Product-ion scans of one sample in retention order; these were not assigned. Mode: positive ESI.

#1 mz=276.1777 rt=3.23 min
91.011 2
97.982 10
105.030 3
117.031 2
119.049 3
133.027 2
133.066 3
136.041 58
137.044 4
143.050 2
145.068 3
146.026 4
158.075 3
161.064 3
164.040 100
165.043 9
173.069 2
174.026 5
203.060 15
204.073 3
205.077 2
217.135 5
220.110 42
221.112 6
230.074 31
231.079 6
232.149 3
242.061 4
257.088 2
276.179 10

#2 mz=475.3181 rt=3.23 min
97.023 6
106.025 5
109.063 4
113.999 3
115.037 31
121.063 4
123.043 4
123.077 3
129.055 32
130.056 3
135.044 3
135.080 5
137.062 2
147.083 4
149.063 4
151.081 4
155.075 3
157.070 3
159.085 4
160.011 7
161.064 3
163.082 3
165.063 4
171.087 2
173.102 3
177.098 3
191.080 3
192.113 5
207.113 3
213.104 3
225.140 3
415.205 3
415.246 3
473.246 9
473.303 100
475.317 57

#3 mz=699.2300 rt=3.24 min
106.025 14
113.998 11
160.012 100
161.016 8
162.008 5
189.041 2
191.053 3
201.041 7
208.084 3
217.040 8
259.051 7
287.069 2
296.124 2
324.121 4
333.077 41
334.082 7
335.208 3
350.103 3
353.149 3
357.158 3
381.144 7
391.236 2
399.143 3
407.130 4
410.172 2
438.171 2
486.212 2
514.206 2
540.188 6
541.194 2
543.234 3
571.229 4
572.231 3
696.443 2
697.370 2

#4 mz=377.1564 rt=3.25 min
115.016 18
116.020 3
117.032 8
121.063 3
123.044 4
124.979 7
129.034 3
133.029 24
134.032 3
135.082 3
141.036 2
142.044 6
145.069 3
157.070 50
158.074 6
158.990 9
175.083 17
178.050 4
183.009 6
185.024 16
192.066 3
193.075 40
194.079 5
201.020 20
203.037 30
204.039 3
219.033 37
220.038 5
235.125 5
239.041 4
257.053 100
258.056 13
359.145 37
360.148 9
375.204 5
377.155 5

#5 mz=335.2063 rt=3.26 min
91.012 13
93.027 18
95.043 16
105.030 19
107.047 28
109.061 36
119.048 16
121.063 34
123.043 57
123.080 17
128.982 41
130.124 22
133.067 20
135.084 32
137.061 14
141.020 30
143.000 13
145.032 21
145.069 20
149.066 21
149.100 28
151.080 15
159.086 17
161.065 17
161.102 16
163.080 16
173.104 21
175.083 16
179.079 16
185.057 14
199.120 17
201.068 17
247.149 16
274.204 14
333.192 45
335.208 100

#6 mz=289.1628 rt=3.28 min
145.068 10
173.067 9
185.105 7
200.130 4
201.065 9
213.103 13
228.128 10
241.101 3
243.153 100
244.157 18
271.151 22
272.155 4

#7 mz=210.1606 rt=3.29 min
76.991 6
79.008 8
81.024 5
83.040 81
91.010 9
93.028 6
95.005 4
96.000 4
99.006 5
105.031 7
107.048 6
108.987 5
109.061 7
111.044 4
119.048 8
121.028 5
121.065 6
128.071 100
129.033 6
131.010 4
131.051 6
132.055 5
133.064 5
135.049 5
139.005 5
143.052 4
151.080 12
163.080 8
165.041 6
166.037 4
171.093 4
179.058 20
180.067 7
194.079 8
194.102 7
210.161 41

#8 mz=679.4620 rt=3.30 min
106.024 3
113.999 2
121.064 2
123.044 4
139.042 2
160.012 12
174.026 3
271.153 3
276.175 2
289.160 2
295.172 2
317.159 8
318.163 2
325.110 4
329.155 2
333.077 3
335.143 3
335.211 10
336.211 3
337.221 2
346.119 5
347.205 3
348.114 2
365.220 2
366.192 3
382.144 3
385.187 3
387.205 3
387.243 4
389.220 4
391.240 3
397.133 2
435.185 2
677.321 3
677.446 40
679.460 100

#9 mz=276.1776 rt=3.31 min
95.043 2
105.029 5
119.048 6
131.051 3
133.066 10
145.069 3
147.045 2
147.084 5
149.063 3
157.070 3
159.050 3
159.084 3
161.065 38
161.101 3
162.067 4
171.088 4
173.103 2
175.084 4
184.097 2
189.099 2
189.137 3
199.085 3
199.121 2
202.111 2
203.081 2
213.067 2
217.135 8
227.084 53
228.088 10
234.163 6
242.109 20
243.113 5
257.134 100
258.138 22
259.141 3

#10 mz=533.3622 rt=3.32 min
104.992 1
106.025 2
113.022 1
113.998 2
119.047 1
121.064 1
123.043 1
133.066 1
135.083 1
137.061 1
147.047 22
153.060 2
157.070 1
160.012 4
161.066 1
173.065 1
174.027 1
175.057 1
179.079 1
193.074 1
209.098 1
249.165 1
257.053 2
259.052 1
271.150 1
279.091 1
283.036 5
296.189 2
324.124 1
333.082 1
359.145 2
377.170 1
403.138 4
530.338 1
531.341 8
533.363 100

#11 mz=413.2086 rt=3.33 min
93.027 9
95.044 9
97.022 7
107.046 16
109.025 7
109.062 14
119.048 100
120.051 8
121.063 7
123.043 23
133.029 10
133.067 9
135.045 20
135.083 9
137.061 10
141.021 7
147.084 10
149.100 11
159.085 10
161.103 7
166.002 9
179.078 8
194.003 9
197.089 24
201.066 20
208.016 11
215.101 33
222.035 9
227.992 10
254.028 14
260.148 7
300.056 10
328.054 10
334.166 8
338.129 10
341.217 7

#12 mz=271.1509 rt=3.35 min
81.024 8
95.045 9
105.030 21
107.045 14
109.062 12
117.032 8
119.048 9
121.064 14
123.045 10
135.080 8
143.051 9
145.067 13
149.100 11
155.054 19
157.070 15
165.038 12
166.046 8
169.071 8
173.069 8
179.056 11
183.089 11
187.085 8
193.038 87
194.045 100
197.108 8
198.005 10
199.015 12
207.056 43
230.226 12
235.053 14
242.134 9
253.139 10
254.091 11
257.159 9
269.173 11
271.151 27

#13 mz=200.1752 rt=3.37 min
74.013 2
83.039 3
85.020 2
88.031 25
91.010 4
102.050 13
111.042 2
116.072 2
118.925 2
119.049 2
120.050 2
127.019 3
130.089 4
135.079 2
141.033 2
143.051 3
144.061 2
155.054 2
157.069 4
161.067 4
169.072 3
180.148 2
200.176 100

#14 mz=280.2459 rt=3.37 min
67.005 3
69.023 2
79.008 5
81.024 14
83.040 6
91.011 6
93.027 7
95.043 19
97.023 3
97.059 4
100.035 3
105.029 7
107.046 5
109.062 13
119.048 7
120.992 4
121.063 7
123.043 4
123.079 4
133.031 4
133.066 10
135.082 5
137.062 4
145.067 2
147.084 7
148.991 100
149.100 4
149.994 8
151.079 3
161.102 4
163.117 2
167.004 4
175.120 3
179.044 3
179.077 6
191.059 3

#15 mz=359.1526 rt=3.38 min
91.011 8
103.013 5
104.993 9
105.029 100
106.033 9
191.058 12
192.064 4
193.074 4
202.052 6
203.060 7
204.067 16
205.074 4
206.085 3
217.077 28
218.049 26
218.081 6
219.055 19
219.093 13
231.058 7
232.066 20
233.069 3
235.052 3
245.075 71
246.079 13
255.097 4
280.108 8
281.115 15
282.119 3
290.093 3
295.132 12
305.117 16
306.121 3
308.105 7
323.129 30
324.132 8
357.249 6

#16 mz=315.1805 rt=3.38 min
105.030 2
117.032 5
121.065 2
129.033 3
131.050 8
133.066 2
145.031 8
147.048 10
157.034 8
159.086 3
171.051 14
171.088 3
172.056 3
173.067 4
185.104 2
187.085 100
188.088 13
189.095 2
197.107 2
199.086 15
209.107 8
213.104 16
214.106 3
227.121 8
251.159 3
269.170 4
313.220 13
315.181 10

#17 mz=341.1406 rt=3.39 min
81.024 11
83.041 12
91.011 10
95.043 15
103.015 10
104.994 11
105.029 100
107.044 20
109.061 22
119.048 12
121.064 28
123.043 27
123.079 16
133.066 12
135.083 17
137.061 18
137.100 13
147.085 17
151.079 17
168.071 35
185.104 12
189.139 12
191.061 18
202.054 16
203.058 12
204.068 23
217.079 34
218.050 28
219.054 11
232.066 11
245.076 40
246.080 14
280.109 16
281.115 13
322.119 12
323.131 11

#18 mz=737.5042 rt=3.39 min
104.993 5
147.047 24
148.051 3
160.011 8
201.066 3
285.077 3
313.223 5
315.180 4
324.122 2
325.110 2
327.200 6
335.202 2
349.125 5
361.225 5
363.239 5
365.186 2
365.221 4
371.106 4
371.224 2
377.216 3
377.254 3
378.225 3
379.238 2
381.135 14
382.145 2
387.202 2
389.220 5
391.232 6
393.253 3
397.133 13
398.138 2
407.263 2
417.269 2
447.267 2
735.490 64
737.504 100

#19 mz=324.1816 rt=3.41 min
91.011 96
92.014 6
98.943 13
105.028 4
107.046 6
109.061 4
119.046 4
121.064 5
131.050 8
133.066 7
146.028 6
146.064 10
147.084 4
152.029 4
153.038 4
159.049 6
163.069 7
164.074 6
174.063 27
175.071 6
188.080 8
189.087 8
190.059 11
200.081 6
202.098 12
218.094 85
219.098 12
232.110 9
233.015 7
233.119 45
234.121 7
251.027 5
280.152 21
281.155 7
322.166 8
324.182 100

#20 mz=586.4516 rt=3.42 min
87.037 34
98.942 27
106.026 26
109.060 28
113.021 27
115.036 37
117.052 49
121.067 24
123.044 34
123.080 22
127.077 23
133.066 29
135.082 25
137.097 21
145.089 81
153.095 25
160.014 41
181.098 26
203.137 27
221.128 21
250.107 29
267.157 25
293.192 22
303.214 24
313.166 33
313.224 36
317.193 38
318.228 40
319.211 100
320.206 23
321.226 36
322.166 61
324.181 38
343.212 44
558.015 27
583.321 41

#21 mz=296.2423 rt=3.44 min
67.005 33
79.008 33
81.025 57
83.004 20
83.041 33
91.012 19
93.027 68
95.043 83
97.022 29
105.030 54
107.046 73
109.026 24
109.061 95
119.048 30
121.063 68
123.043 35
123.079 28
131.049 33
133.066 38
135.082 82
137.062 38
137.098 22
147.086 17
148.989 37
149.063 17
149.101 30
149.994 38
153.096 100
154.099 26
159.084 28
161.105 17
163.116 22
177.138 17
233.202 18
266.095 17
280.122 25

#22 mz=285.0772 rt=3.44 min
95.043 4
98.943 3
105.029 4
109.062 4
119.047 4
121.065 6
133.030 3
133.066 3
143.051 4
171.049 3
183.089 3
200.002 5
201.010 4
213.014 24
214.017 4
226.023 4
228.002 12
229.009 42
230.012 9
239.030 7
241.010 41
241.047 45
242.016 14
242.051 6
243.009 3
243.045 4
255.028 7
256.035 33
257.043 100
258.047 16
259.040 5
267.155 3
269.048 4
270.049 5
283.061 13
285.078 61

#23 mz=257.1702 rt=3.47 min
117.032 4
129.034 2
131.049 5
141.036 7
145.067 2
154.044 3
157.071 2
159.048 2
159.085 11
169.071 22
170.074 3
171.088 2
172.059 2
183.090 3
185.104 3
187.085 32
188.089 5
197.106 7
199.086 2
199.122 4
209.107 15
210.114 4
212.096 2
224.133 28
225.137 6
227.120 79
228.124 12
229.130 2
239.158 23
240.160 3
241.137 3
242.145 20
243.149 4
257.171 100

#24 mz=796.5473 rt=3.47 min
87.000 4
89.016 9
133.052 12
147.044 4
160.011 11
165.061 4
177.063 6
177.084 5
233.168 12
241.081 3
277.199 17
313.218 6
331.174 4
333.076 4
370.257 3
375.204 48
376.207 11
377.210 3
419.231 19
441.258 3
443.236 7
445.255 6
445.284 7
447.266 4
447.298 7
469.112 3
487.294 5
489.275 3
567.253 4
713.443 3
780.518 3
793.325 53
793.531 100
794.327 31
794.536 68
796.551 72

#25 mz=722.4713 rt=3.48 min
87.001 4
102.999 39
121.029 7
131.034 7
133.030 4
133.051 11
135.047 5
147.035 10
149.063 13
160.012 11
165.061 8
174.031 7
177.063 43
178.065 5
191.069 6
195.075 10
207.097 4
233.168 21
235.096 4
241.086 90
242.089 8
277.198 34
278.202 4
285.078 4
313.221 15
325.112 7
331.176 7
355.210 6
369.100 10
370.248 41
371.251 10
375.203 100
376.207 15
419.236 7
719.451 5
722.479 44

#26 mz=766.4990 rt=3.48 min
102.999 10
131.034 5
139.040 5
160.012 13
161.014 4
177.060 5
177.085 4
191.079 4
201.137 5
209.035 7
233.168 7
241.084 6
277.199 8
285.078 7
303.129 4
307.105 5
313.221 9
325.111 9
331.176 6
369.101 8
370.245 6
375.203 100
376.207 25
377.214 9
413.175 4
413.238 5
414.277 5
417.216 5
417.275 6
419.235 29
420.232 5
457.290 5
663.486 12
763.503 17
764.491 10
766.498 9

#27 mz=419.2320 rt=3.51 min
133.065 2
141.054 8
146.949 72
159.086 3
164.962 4
187.085 5
203.019 17
221.032 46
222.036 2
321.130 100
322.132 8
416.299 4
417.255 4
419.233 17

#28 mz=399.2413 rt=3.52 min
83.041 7
93.027 2
95.044 3
98.943 74
101.055 27
107.045 3
109.064 4
116.956 6
119.047 3
121.028 5
121.066 2
123.043 4
123.081 3
124.963 28
135.079 2
142.977 43
147.083 2
149.100 5
165.060 2
179.078 2
183.074 3
187.011 3
199.046 100
200.050 7
225.063 2
233.167 2
243.078 6
299.146 14
300.143 3
397.248 4
397.293 2

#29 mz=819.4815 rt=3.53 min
89.016 7
131.035 2
133.050 17
146.948 2
160.013 2
177.083 12
221.030 2
221.114 4
321.129 14
325.108 2
353.217 3
355.228 2
399.243 2
419.233 9
420.240 3
421.224 100
421.286 2
422.229 21
423.230 3
489.205 10
490.206 3
635.387 7
636.386 2

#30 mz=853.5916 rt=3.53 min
85.056 1
89.017 1
117.053 1
133.050 1
160.011 1
387.191 1
389.259 1
421.220 1
453.194 1
453.313 1
489.205 4
490.208 1
491.211 1
850.622 1
851.385 1
851.577 2
853.591 100

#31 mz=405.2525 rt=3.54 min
93.026 8
95.005 5
97.021 7
109.025 6
109.061 12
113.021 24
119.016 5
119.048 7
123.043 17
123.079 8
131.035 11
133.067 10
135.082 10
137.060 7
141.021 6
141.059 8
145.069 9
147.082 9
149.064 5
167.078 6
169.046 5
177.097 5
187.016 5
189.084 6
198.103 6
201.064 22
213.104 5
225.020 8
233.129 9
267.132 5
271.119 17
331.205 5
347.241 10
403.233 11
403.271 33
405.253 100

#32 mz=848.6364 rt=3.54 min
89.017 7
99.038 6
106.023 5
115.035 9
117.053 62
118.055 5
131.036 4
133.051 12
157.092 8
160.011 24
175.103 46
177.084 6
233.152 17
291.199 8
325.108 5
333.080 5
369.099 6
379.273 4
383.195 6
419.268 6
421.224 5
447.261 5
447.308 5
449.286 6
453.197 7
459.266 4
465.318 4
483.285 5
489.204 100
489.271 4
489.301 4
490.208 28
547.380 4
845.476 6
846.474 6
848.632 8

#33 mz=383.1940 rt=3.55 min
81.025 1
93.027 1
95.046 2
105.029 1
107.046 1
109.024 1
109.063 3
111.040 1
121.064 3
123.044 2
123.078 2
125.058 1
131.052 1
133.066 2
135.085 1
137.062 1
137.097 1
139.080 1
141.094 1
149.100 2
151.078 1
151.116 1
161.103 1
179.115 1
181.057 2
207.039 3
225.057 1
267.102 10
271.061 2
281.118 9
319.210 1
327.127 23
328.130 3
381.226 1
381.288 1
383.194 100

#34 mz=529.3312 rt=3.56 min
102.998 1
107.046 1
109.062 1
113.019 1
115.034 1
119.047 1
121.063 1
123.043 1
123.079 1
125.058 1
133.030 1
133.052 1
135.082 1
137.062 1
139.041 1
147.085 1
160.011 1
163.075 1
172.068 1
173.049 1
173.098 1
211.106 1
273.162 1
341.216 1
357.175 1
363.156 1
381.252 1
399.262 3
400.267 1
457.306 18
458.310 5
459.311 2
469.294 1
473.342 2
527.319 4
529.331 100

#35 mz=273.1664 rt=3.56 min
129.034 4
157.070 19
175.083 3
185.069 9
197.106 9
198.111 2
212.132 19
213.137 3
225.105 34
226.108 6
227.157 9
228.161 2
240.130 36
241.133 7
255.155 100
256.158 19
273.167 17

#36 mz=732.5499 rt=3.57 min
89.016 37
90.020 5
97.058 3
131.034 4
133.051 100
134.055 7
160.012 10
174.028 5
177.083 43
184.046 22
221.115 11
265.146 4
283.160 4
309.176 4
327.183 4
335.206 3
355.230 6
369.098 3
369.250 5
373.227 8
375.205 13
375.243 7
377.250 4
383.194 30
384.197 5
417.255 4
421.225 5
433.278 4
547.331 27
548.334 5
715.526 4
729.391 5
729.443 4
730.391 5
730.579 4
732.556 17

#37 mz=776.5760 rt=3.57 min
89.016 39
101.017 76
107.046 14
117.053 18
133.051 100
147.046 19
153.058 12
160.011 41
177.083 44
184.043 17
219.152 16
247.219 10
283.158 13
325.106 10
383.193 79
384.190 12
396.292 12
403.136 27
413.225 10
413.295 41
414.299 27
415.203 17
415.246 15
415.273 14
417.254 18
417.290 29
419.223 15
419.299 20
421.225 26
467.218 11
475.292 12
591.358 20
693.475 13
773.486 32
774.474 17
776.569 15

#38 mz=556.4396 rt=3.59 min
85.057 4
89.016 55
90.019 2
107.028 2
111.042 2
113.020 3
117.050 2
123.044 3
123.079 3
125.058 2
131.035 4
133.051 100
134.055 7
159.089 2
160.012 2
177.083 34
178.087 5
181.096 2
195.095 3
221.115 5
239.129 5
265.145 2
283.159 6
327.187 7
371.217 39
372.223 6
539.406 3
553.327 4
556.437 2

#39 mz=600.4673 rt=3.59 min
85.057 7
87.000 6
89.016 64
97.058 9
117.052 6
119.049 6
123.046 9
123.077 7
131.035 6
133.051 100
134.053 10
135.081 6
139.077 12
141.059 7
147.083 9
151.078 6
153.095 8
177.084 35
191.152 7
221.115 11
247.222 15
265.234 24
279.219 7
283.162 7
283.244 20
297.227 7
299.242 35
300.244 6
327.237 11
415.244 33
416.251 7
583.447 7
597.329 12
597.386 9
598.327 11
598.383 9

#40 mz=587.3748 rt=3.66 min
89.016 9
102.998 11
109.061 5
115.037 6
118.048 3
121.026 8
123.043 7
133.050 5
137.026 4
143.071 4
147.082 3
149.061 7
160.013 6
163.043 7
165.064 3
177.099 57
179.089 4
195.078 3
207.076 14
217.098 7
219.109 7
263.144 11
305.193 11
321.223 5
343.217 4
345.187 4
389.166 4
513.337 9
515.352 8
529.351 4
531.384 8
558.012 9
584.323 5
585.298 8
585.360 100
587.375 87

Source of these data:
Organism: Pseudo-nitzschia multistriata
Instrument: impact HD
Study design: and exo-metabolomes of different Pseudo-nitzschia multistriata diatom strains were profiled by LC-MS/MS. Cell pellets (endometabolome) and culture medium extracts (exometabolome) from many strains were analysed, together with medium blanks and QC runs.
Extract: methanol; C18 solid phase extraction
Material: culture supernatant (exometabolome)
Study: Pseudo-nitzschia multistriata
